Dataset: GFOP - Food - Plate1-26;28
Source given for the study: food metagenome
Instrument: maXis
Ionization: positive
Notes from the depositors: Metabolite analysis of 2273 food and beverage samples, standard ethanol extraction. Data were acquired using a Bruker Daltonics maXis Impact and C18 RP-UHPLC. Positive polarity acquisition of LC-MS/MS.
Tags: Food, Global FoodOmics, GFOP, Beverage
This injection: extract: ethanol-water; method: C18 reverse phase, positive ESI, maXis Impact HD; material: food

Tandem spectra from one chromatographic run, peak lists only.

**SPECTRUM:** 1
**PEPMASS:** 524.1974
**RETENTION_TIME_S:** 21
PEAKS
[85.030, 1.4]; [119.049, 4.8]; [123.044, 11.5]; [124.047, 1.6]
[127.040, 3.6]; [136.076, 78.0]; [137.078, 8.3]; [145.049, 6.9]
[147.044, 8.7]; [163.058, 1.8]; [165.054, 86.5]; [166.059, 11.4]
[182.081, 100.0]; [183.085, 12.4]; [276.998, 1.1]; [329.088, 1.2]
[365.105, 4.0]
END

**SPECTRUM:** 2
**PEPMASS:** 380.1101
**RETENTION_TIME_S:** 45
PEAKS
[110.070, 2.5]; [137.083, 3.8]; [138.068, 12.3]; [163.064, 3.2]
[181.072, 100.0]; [182.074, 8.6]; [203.053, 67.0]; [204.058, 2.9]
[219.020, 3.1]; [221.063, 15.6]; [237.030, 8.6]; [255.041, 20.3]
[256.042, 2.6]; [273.050, 59.1]; [274.053, 4.9]; [277.041, 1.6]
[291.063, 1.8]; [374.089, 2.9]
END

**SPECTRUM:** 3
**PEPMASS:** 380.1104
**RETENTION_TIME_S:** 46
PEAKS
[110.073, 4.1]; [137.081, 2.7]; [138.063, 11.9]; [150.087, 2.6]
[181.072, 100.0]; [182.076, 7.2]; [202.050, 3.0]; [203.055, 79.6]
[204.059, 3.4]; [216.124, 2.8]; [219.022, 2.8]; [221.062, 20.8]
[237.031, 15.1]; [255.040, 30.7]; [273.050, 51.1]; [274.054, 6.8]
[291.058, 3.8]; [374.095, 2.9]
END

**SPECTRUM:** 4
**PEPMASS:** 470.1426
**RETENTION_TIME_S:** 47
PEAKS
[138.065, 5.9]; [181.072, 100.0]; [182.071, 5.5]; [225.035, 2.1]
[237.033, 6.4]; [255.040, 10.2]; [273.050, 31.5]; [274.049, 3.9]
[287.108, 11.2]; [288.117, 4.5]; [291.056, 3.4]; [293.064, 16.1]
[311.080, 2.1]; [374.093, 3.9]; [399.085, 8.5]; [417.095, 47.8]
[418.083, 6.2]; [435.101, 4.9]
END

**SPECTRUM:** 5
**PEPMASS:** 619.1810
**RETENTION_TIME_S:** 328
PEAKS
[289.944, 4.1]; [290.928, 4.2]; [331.954, 9.1]; [333.950, 6.4]
[351.960, 6.2]; [353.954, 4.7]; [393.972, 20.4]; [395.964, 4.2]
[413.977, 9.9]; [415.974, 15.5]; [455.986, 17.9]; [457.983, 5.6]
[475.994, 20.4]; [477.989, 48.3]; [478.987, 3.7]; [540.006, 100.0]
[541.008, 6.9]; [558.016, 36.7]
END

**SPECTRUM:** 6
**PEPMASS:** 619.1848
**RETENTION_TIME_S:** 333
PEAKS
[289.946, 3.7]; [291.943, 3.4]; [331.953, 10.2]; [351.956, 4.4]
[352.953, 3.6]; [353.955, 4.3]; [354.938, 2.6]; [393.970, 14.3]
[413.977, 12.5]; [415.974, 14.1]; [455.986, 13.7]; [457.978, 6.0]
[475.994, 15.1]; [477.989, 31.5]; [540.006, 100.0]; [541.011, 9.8]
[558.018, 23.9]; [602.025, 3.3]
END

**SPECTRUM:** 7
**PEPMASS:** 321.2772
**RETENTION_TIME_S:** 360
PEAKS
[139.074, 4.4]; [209.104, 5.9]; [209.151, 100.0]; [210.153, 15.0]
[321.273, 13.9]
END

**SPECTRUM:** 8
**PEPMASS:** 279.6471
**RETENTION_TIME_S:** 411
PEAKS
[86.098, 9.8]; [104.107, 49.4]; [112.992, 18.7]; [125.000, 29.0]
[131.002, 24.5]; [136.931, 16.7]; [139.029, 14.8]; [149.013, 22.3]
[154.942, 27.5]; [162.948, 13.7]; [172.951, 16.8]; [180.960, 22.3]
[184.073, 100.0]; [190.961, 15.3]; [198.968, 18.7]; [210.968, 9.9]
[216.979, 37.6]; [228.978, 17.7]
END

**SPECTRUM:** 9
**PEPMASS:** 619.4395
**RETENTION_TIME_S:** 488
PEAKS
[289.943, 3.0]; [331.953, 3.9]; [349.966, 2.1]; [351.957, 4.3]
[353.952, 2.3]; [393.969, 12.4]; [413.978, 6.7]; [415.974, 6.8]
[455.987, 12.0]; [457.980, 4.6]; [475.994, 11.2]; [477.990, 20.8]
[478.992, 2.8]; [540.006, 56.8]; [541.008, 5.4]; [558.018, 17.4]
[559.024, 2.0]; [619.438, 100.0]
END

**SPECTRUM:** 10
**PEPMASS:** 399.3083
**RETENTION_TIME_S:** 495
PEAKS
[175.016, 28.8]; [231.079, 8.4]; [311.294, 5.3]; [399.308, 100.0]
END

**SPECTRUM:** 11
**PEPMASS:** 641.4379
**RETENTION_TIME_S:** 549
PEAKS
[640.426, 5.2]; [641.433, 100.0]; [641.938, 60.6]
END

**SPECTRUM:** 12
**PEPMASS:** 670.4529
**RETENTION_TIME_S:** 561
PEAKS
[186.123, 3.4]; [667.404, 9.1]; [668.414, 3.2]; [670.457, 100.0]
END

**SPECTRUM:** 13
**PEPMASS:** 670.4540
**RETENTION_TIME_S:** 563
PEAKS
[622.033, 5.6]; [667.408, 12.5]; [668.401, 5.6]; [670.456, 100.0]
END

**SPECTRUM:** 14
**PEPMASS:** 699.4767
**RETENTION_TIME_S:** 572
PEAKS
[184.076, 6.0]; [699.477, 100.0]
END

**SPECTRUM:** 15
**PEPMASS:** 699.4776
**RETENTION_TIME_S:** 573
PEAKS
[184.074, 4.7]; [365.109, 3.1]; [389.251, 3.6]; [699.477, 100.0]
END

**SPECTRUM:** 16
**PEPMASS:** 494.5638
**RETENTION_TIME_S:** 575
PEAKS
[365.100, 3.7]; [494.567, 100.0]
END

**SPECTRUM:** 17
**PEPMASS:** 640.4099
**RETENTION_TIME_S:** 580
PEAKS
[171.015, 4.6]; [617.395, 12.7]; [617.896, 5.1]; [617.931, 5.2]
[640.408, 100.0]
END

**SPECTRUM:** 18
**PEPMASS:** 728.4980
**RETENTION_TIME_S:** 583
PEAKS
[117.091, 4.2]; [184.076, 10.5]; [728.497, 100.0]
END

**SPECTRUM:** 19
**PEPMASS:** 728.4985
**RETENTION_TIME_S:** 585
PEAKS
[184.074, 7.4]; [365.105, 2.1]; [728.497, 100.0]
END

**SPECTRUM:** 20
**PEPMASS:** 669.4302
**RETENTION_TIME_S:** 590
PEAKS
[365.106, 3.8]; [622.024, 3.4]; [646.428, 8.0]; [646.936, 4.5]
[647.434, 4.1]; [667.410, 13.6]; [669.429, 100.0]
END

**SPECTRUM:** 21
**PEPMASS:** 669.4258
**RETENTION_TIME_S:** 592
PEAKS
[622.032, 8.5]; [646.429, 7.7]; [646.919, 5.4]; [667.404, 17.5]
[669.429, 100.0]
END

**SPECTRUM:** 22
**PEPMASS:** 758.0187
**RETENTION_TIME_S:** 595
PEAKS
[125.000, 1.7]; [184.073, 100.0]; [185.076, 5.3]; [575.503, 1.6]
[576.512, 1.8]; [621.415, 1.5]; [737.523, 1.4]; [755.457, 6.7]
[756.463, 2.7]; [756.507, 2.7]; [758.019, 56.6]
END

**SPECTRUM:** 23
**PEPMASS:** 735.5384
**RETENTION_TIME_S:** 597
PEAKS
[87.044, 13.2]; [99.083, 6.0]; [108.086, 9.4]; [117.091, 10.6]
[157.123, 4.8]; [166.126, 5.0]; [175.134, 8.7]; [184.073, 100.0]
[185.078, 6.7]; [233.176, 5.3]
END

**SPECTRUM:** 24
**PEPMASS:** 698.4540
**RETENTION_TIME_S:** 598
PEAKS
[675.445, 3.4]; [675.947, 3.3]; [698.450, 100.0]
END

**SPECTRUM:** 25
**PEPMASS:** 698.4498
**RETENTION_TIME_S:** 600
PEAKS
[87.044, 2.4]; [475.284, 2.4]; [598.489, 2.9]; [675.453, 6.3]
[675.951, 3.9]; [676.453, 3.2]; [698.451, 100.0]
END

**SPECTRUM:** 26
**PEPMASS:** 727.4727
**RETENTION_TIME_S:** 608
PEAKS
[184.076, 4.0]; [475.277, 2.3]; [533.335, 2.0]; [704.464, 3.9]
[704.969, 5.1]; [705.466, 2.8]; [727.469, 100.0]
END

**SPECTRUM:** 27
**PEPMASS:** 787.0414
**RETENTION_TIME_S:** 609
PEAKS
[125.001, 1.1]; [184.073, 100.0]; [185.076, 4.5]; [605.554, 2.0]
[785.530, 5.0]; [787.043, 36.3]
END

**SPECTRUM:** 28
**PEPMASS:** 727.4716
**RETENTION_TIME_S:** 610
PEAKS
[184.075, 5.3]; [533.339, 2.0]; [704.466, 4.6]; [704.974, 5.6]
[705.469, 1.9]; [727.471, 100.0]
END

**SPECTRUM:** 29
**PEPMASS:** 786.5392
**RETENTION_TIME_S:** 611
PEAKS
[86.097, 1.2]; [124.998, 1.8]; [184.073, 100.0]; [185.076, 5.6]
[563.375, 1.0]; [603.542, 1.1]; [605.551, 1.8]; [786.540, 42.2]
END

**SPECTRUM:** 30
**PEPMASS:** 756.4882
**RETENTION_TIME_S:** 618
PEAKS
[184.073, 56.4]; [185.080, 2.2]; [200.122, 1.8]; [203.128, 1.8]
[533.324, 2.4]; [733.491, 2.3]; [756.491, 100.0]
END

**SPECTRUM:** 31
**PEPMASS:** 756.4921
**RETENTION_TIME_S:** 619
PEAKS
[87.043, 1.4]; [125.002, 2.0]; [184.073, 43.2]; [185.078, 3.0]
[417.247, 2.4]; [533.336, 1.8]; [591.381, 2.4]; [649.412, 1.4]
[733.487, 4.1]; [733.988, 2.5]; [734.498, 2.3]; [756.492, 100.0]
END

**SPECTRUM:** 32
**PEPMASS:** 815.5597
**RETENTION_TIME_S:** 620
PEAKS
[117.090, 1.4]; [175.132, 1.2]; [184.073, 17.4]; [185.075, 1.5]
[233.173, 1.1]; [337.103, 1.6]; [447.290, 1.3]; [505.328, 1.6]
[563.382, 1.2]; [621.417, 1.4]; [631.560, 1.0]; [679.462, 1.4]
[737.512, 1.0]; [815.559, 100.0]
END

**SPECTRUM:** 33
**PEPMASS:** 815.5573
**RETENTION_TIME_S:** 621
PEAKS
[117.092, 1.7]; [157.124, 1.2]; [184.073, 12.6]; [185.077, 1.1]
[186.123, 0.8]; [215.146, 1.1]; [284.813, 0.9]; [313.194, 0.9]
[389.253, 1.3]; [447.292, 2.4]; [505.334, 1.4]; [563.375, 1.3]
[621.411, 1.8]; [622.419, 1.0]; [679.466, 1.1]; [737.497, 1.1]
[795.565, 0.9]; [815.560, 100.0]
END

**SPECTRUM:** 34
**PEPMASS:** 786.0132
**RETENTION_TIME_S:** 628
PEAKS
[86.101, 1.2]; [124.996, 1.4]; [184.073, 100.0]; [185.075, 6.8]
[186.076, 1.1]; [417.253, 1.0]; [475.287, 1.8]; [591.372, 1.1]
[605.550, 2.2]; [762.508, 1.7]; [763.012, 3.9]; [764.020, 1.3]
[783.550, 1.1]; [786.014, 66.6]
END

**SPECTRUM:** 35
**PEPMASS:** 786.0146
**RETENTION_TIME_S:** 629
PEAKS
[86.096, 1.6]; [87.045, 2.1]; [125.003, 1.2]; [184.073, 100.0]
[185.077, 5.6]; [417.247, 1.1]; [475.282, 1.4]; [534.335, 1.2]
[605.545, 2.2]; [606.558, 1.3]; [649.415, 1.2]; [762.510, 3.2]
[763.018, 1.8]; [763.521, 1.3]; [783.530, 1.3]; [786.016, 60.7]
END

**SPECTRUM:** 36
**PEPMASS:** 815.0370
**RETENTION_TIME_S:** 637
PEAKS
[184.074, 12.0]; [200.123, 2.0]; [203.127, 1.8]; [359.206, 1.5]
[417.244, 3.3]; [475.287, 1.5]; [533.325, 3.8]; [649.417, 1.6]
[707.455, 2.9]; [765.481, 1.5]; [791.526, 5.1]; [792.034, 3.0]
[815.034, 100.0]
END

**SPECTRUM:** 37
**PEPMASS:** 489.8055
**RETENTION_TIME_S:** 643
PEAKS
[381.803, 100.0]; [487.361, 54.2]
END

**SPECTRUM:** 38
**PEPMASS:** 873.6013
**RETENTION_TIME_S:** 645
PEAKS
[117.090, 1.4]; [157.105, 1.9]; [186.124, 1.3]; [215.143, 2.8]
[233.178, 1.3]; [331.219, 1.5]; [389.249, 1.3]; [390.265, 1.4]
[448.303, 1.2]; [505.328, 1.3]; [563.373, 1.8]; [621.412, 1.8]
[679.463, 2.7]; [737.500, 2.4]; [873.603, 100.0]
END

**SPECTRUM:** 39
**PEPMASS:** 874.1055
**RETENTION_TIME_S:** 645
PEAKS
[99.079, 1.3]; [101.096, 1.3]; [117.093, 1.3]; [157.104, 1.7]
[186.124, 2.4]; [190.904, 1.2]; [389.255, 1.8]; [447.292, 3.0]
[505.337, 3.2]; [563.380, 2.6]; [564.382, 1.4]; [621.421, 1.6]
[737.506, 1.8]; [738.498, 1.4]; [795.547, 3.0]; [796.553, 1.2]
[872.597, 10.1]; [874.101, 100.0]
END

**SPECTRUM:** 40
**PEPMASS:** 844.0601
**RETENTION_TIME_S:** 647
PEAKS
[87.044, 3.3]; [99.078, 2.0]; [417.250, 2.9]; [418.240, 1.6]
[475.286, 3.0]; [533.326, 2.9]; [591.372, 2.2]; [649.416, 1.5]
[679.466, 1.3]; [707.454, 1.6]; [765.503, 1.8]; [766.492, 1.6]
[820.553, 1.6]; [821.052, 2.1]; [821.560, 2.3]; [824.550, 1.5]
[841.575, 2.5]; [844.057, 100.0]
END

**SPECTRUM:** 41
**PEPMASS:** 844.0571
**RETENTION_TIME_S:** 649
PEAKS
[157.120, 1.6]; [200.122, 3.0]; [417.240, 2.8]; [475.292, 1.7]
[649.417, 2.3]; [707.457, 1.9]; [820.550, 2.1]; [821.054, 1.6]
[841.574, 1.7]; [844.056, 100.0]
END

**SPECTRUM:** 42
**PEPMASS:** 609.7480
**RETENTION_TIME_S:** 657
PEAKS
[380.243, 3.9]; [389.236, 3.8]; [438.291, 4.8]; [563.366, 3.7]
[563.546, 3.1]; [609.748, 100.0]
END

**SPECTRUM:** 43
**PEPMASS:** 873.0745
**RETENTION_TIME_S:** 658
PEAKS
[175.132, 1.4]; [200.118, 1.8]; [258.163, 1.3]; [417.241, 1.3]
[475.290, 1.6]; [533.333, 1.8]; [591.369, 1.5]; [649.413, 2.6]
[707.460, 3.0]; [765.507, 1.9]; [849.574, 2.6]; [850.071, 1.7]
[870.094, 1.4]; [870.601, 2.1]; [871.099, 1.1]; [873.077, 100.0]
END

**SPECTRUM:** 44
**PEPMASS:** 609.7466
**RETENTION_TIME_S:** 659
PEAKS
[310.315, 2.4]; [447.289, 3.7]; [563.377, 2.8]; [607.408, 2.4]
[607.531, 2.9]; [609.744, 100.0]
END

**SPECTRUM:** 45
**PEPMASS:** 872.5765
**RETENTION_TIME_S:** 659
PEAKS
[87.041, 1.9]; [157.123, 1.5]; [319.214, 2.4]; [365.096, 1.5]
[417.245, 1.5]; [475.290, 2.4]; [533.330, 2.4]; [591.359, 1.3]
[649.415, 3.2]; [707.458, 2.7]; [765.485, 1.4]; [823.543, 2.4]
[850.079, 1.6]; [872.576, 100.0]
END

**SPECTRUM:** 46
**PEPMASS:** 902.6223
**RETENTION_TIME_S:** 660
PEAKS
[99.082, 1.4]; [117.089, 2.1]; [157.103, 2.6]; [157.123, 1.7]
[215.142, 1.4]; [273.183, 1.2]; [331.206, 1.1]; [389.251, 1.6]
[447.293, 1.5]; [563.370, 1.6]; [621.416, 2.4]; [622.410, 1.5]
[679.463, 1.8]; [737.498, 2.1]; [872.584, 1.1]; [902.623, 100.0]
END

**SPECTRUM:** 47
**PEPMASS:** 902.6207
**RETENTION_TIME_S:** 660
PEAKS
[117.093, 2.4]; [175.131, 1.3]; [176.139, 1.4]; [186.124, 2.4]
[233.177, 1.8]; [244.165, 1.7]; [389.258, 1.5]; [447.287, 1.8]
[448.299, 1.6]; [505.331, 1.7]; [563.375, 1.5]; [621.418, 2.0]
[622.434, 1.3]; [737.508, 1.7]; [738.500, 1.3]; [795.542, 1.8]
[872.555, 1.6]; [902.623, 100.0]
END

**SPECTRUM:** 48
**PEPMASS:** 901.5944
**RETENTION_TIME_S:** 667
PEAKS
[200.121, 2.2]; [203.125, 1.3]; [229.142, 1.4]; [233.173, 1.5]
[359.201, 1.4]; [417.238, 2.0]; [475.288, 2.8]; [476.289, 1.4]
[533.335, 2.8]; [591.372, 2.9]; [647.389, 1.2]; [649.410, 2.6]
[650.415, 1.3]; [707.455, 2.3]; [881.571, 1.3]; [899.118, 2.6]
[899.604, 1.9]; [901.598, 100.0]
END

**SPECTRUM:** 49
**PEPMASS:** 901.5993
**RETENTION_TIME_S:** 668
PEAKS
[87.046, 1.8]; [200.121, 3.2]; [229.140, 1.2]; [417.244, 2.0]
[475.287, 2.5]; [533.331, 3.4]; [591.369, 2.6]; [649.408, 1.5]
[650.410, 1.3]; [707.448, 1.9]; [765.505, 2.3]; [823.545, 2.7]
[878.598, 1.9]; [879.090, 1.1]; [881.575, 2.1]; [899.118, 2.3]
[899.634, 2.4]; [901.597, 100.0]
END

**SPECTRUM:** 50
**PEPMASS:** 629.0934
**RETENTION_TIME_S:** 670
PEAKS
[409.267, 2.6]; [563.381, 3.9]; [621.421, 3.7]; [626.397, 3.0]
[629.094, 100.0]
END

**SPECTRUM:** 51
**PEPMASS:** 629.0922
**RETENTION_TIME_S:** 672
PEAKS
[117.092, 2.9]; [365.105, 2.1]; [389.249, 2.8]; [409.266, 2.0]
[438.290, 2.8]; [447.291, 2.3]; [496.324, 2.2]; [505.333, 3.0]
[563.378, 1.6]; [621.416, 1.8]; [626.307, 2.4]; [629.094, 100.0]
END

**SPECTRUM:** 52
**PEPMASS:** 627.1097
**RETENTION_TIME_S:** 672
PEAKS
[351.227, 11.1]; [380.244, 10.4]; [447.292, 17.8]; [505.337, 10.4]
[542.013, 14.2]; [621.429, 12.9]; [623.035, 10.6]; [623.382, 22.8]
[624.034, 100.0]; [624.381, 49.0]; [625.034, 9.1]; [625.300, 16.1]
[625.394, 10.9]
END

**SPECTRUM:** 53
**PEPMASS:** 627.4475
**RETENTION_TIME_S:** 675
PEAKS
[117.093, 29.0]; [175.133, 17.7]; [371.243, 24.7]; [389.248, 22.7]
[409.269, 24.7]; [447.295, 37.1]; [467.310, 37.1]; [496.828, 21.4]
[505.337, 20.2]; [525.354, 22.5]; [542.013, 21.8]; [563.378, 19.1]
[621.429, 18.4]; [622.404, 21.4]; [624.037, 100.0]; [624.382, 88.3]
[625.033, 35.7]; [625.305, 29.7]
END

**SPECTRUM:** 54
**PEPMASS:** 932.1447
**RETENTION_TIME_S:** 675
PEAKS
[157.122, 1.7]; [175.127, 2.7]; [447.293, 1.8]; [448.290, 1.7]
[505.334, 2.2]; [563.379, 1.8]; [591.372, 1.6]; [679.458, 3.7]
[737.505, 3.3]; [795.550, 1.7]; [929.140, 2.1]; [930.617, 38.8]
[932.142, 100.0]
END

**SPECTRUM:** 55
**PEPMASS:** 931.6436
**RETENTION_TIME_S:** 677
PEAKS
[157.122, 3.5]; [175.135, 2.1]; [447.292, 1.6]; [475.285, 2.0]
[505.333, 2.4]; [533.329, 2.5]; [591.370, 3.0]; [649.424, 4.0]
[679.456, 2.2]; [737.500, 1.6]; [853.588, 1.8]; [907.597, 1.7]
[929.146, 1.9]; [931.635, 100.0]
END

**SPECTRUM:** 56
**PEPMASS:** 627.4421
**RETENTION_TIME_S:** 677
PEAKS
[389.240, 13.6]; [448.302, 14.9]; [467.310, 18.2]; [496.319, 18.5]
[505.330, 18.9]; [563.358, 21.2]; [612.737, 15.6]; [624.035, 100.0]
[624.371, 38.5]; [625.035, 14.3]; [625.306, 26.8]; [625.406, 24.0]
END

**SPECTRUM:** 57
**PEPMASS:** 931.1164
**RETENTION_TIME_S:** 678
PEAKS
[87.045, 1.9]; [99.081, 3.8]; [200.113, 1.4]; [417.237, 2.0]
[505.334, 2.3]; [533.334, 2.4]; [591.372, 2.9]; [592.383, 1.4]
[649.414, 3.5]; [707.461, 1.8]; [708.459, 2.0]; [765.499, 2.1]
[796.559, 1.4]; [853.579, 1.5]; [907.600, 2.2]; [928.625, 2.7]
[929.139, 2.2]; [931.118, 100.0]
END

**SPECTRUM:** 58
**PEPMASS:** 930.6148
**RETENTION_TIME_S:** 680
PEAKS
[157.116, 2.3]; [200.124, 2.2]; [203.129, 1.5]; [417.243, 2.1]
[475.295, 2.7]; [533.331, 2.0]; [591.371, 2.1]; [592.367, 1.7]
[649.415, 2.5]; [707.453, 2.5]; [765.500, 1.6]; [823.531, 2.2]
[824.538, 1.5]; [881.579, 2.2]; [908.118, 1.8]; [928.143, 2.3]
[928.636, 2.7]; [930.617, 100.0]
END

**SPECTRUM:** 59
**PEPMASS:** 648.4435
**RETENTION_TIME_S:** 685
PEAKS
[438.796, 2.9]; [467.307, 3.3]; [621.410, 2.0]; [648.440, 100.0]
END

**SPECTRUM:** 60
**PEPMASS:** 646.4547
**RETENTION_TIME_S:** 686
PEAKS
[117.093, 62.4]; [331.209, 55.2]; [365.106, 50.6]; [380.252, 76.0]
[438.285, 82.5]; [447.284, 100.0]; [467.315, 69.5]; [496.826, 68.2]
[563.380, 51.3]
END
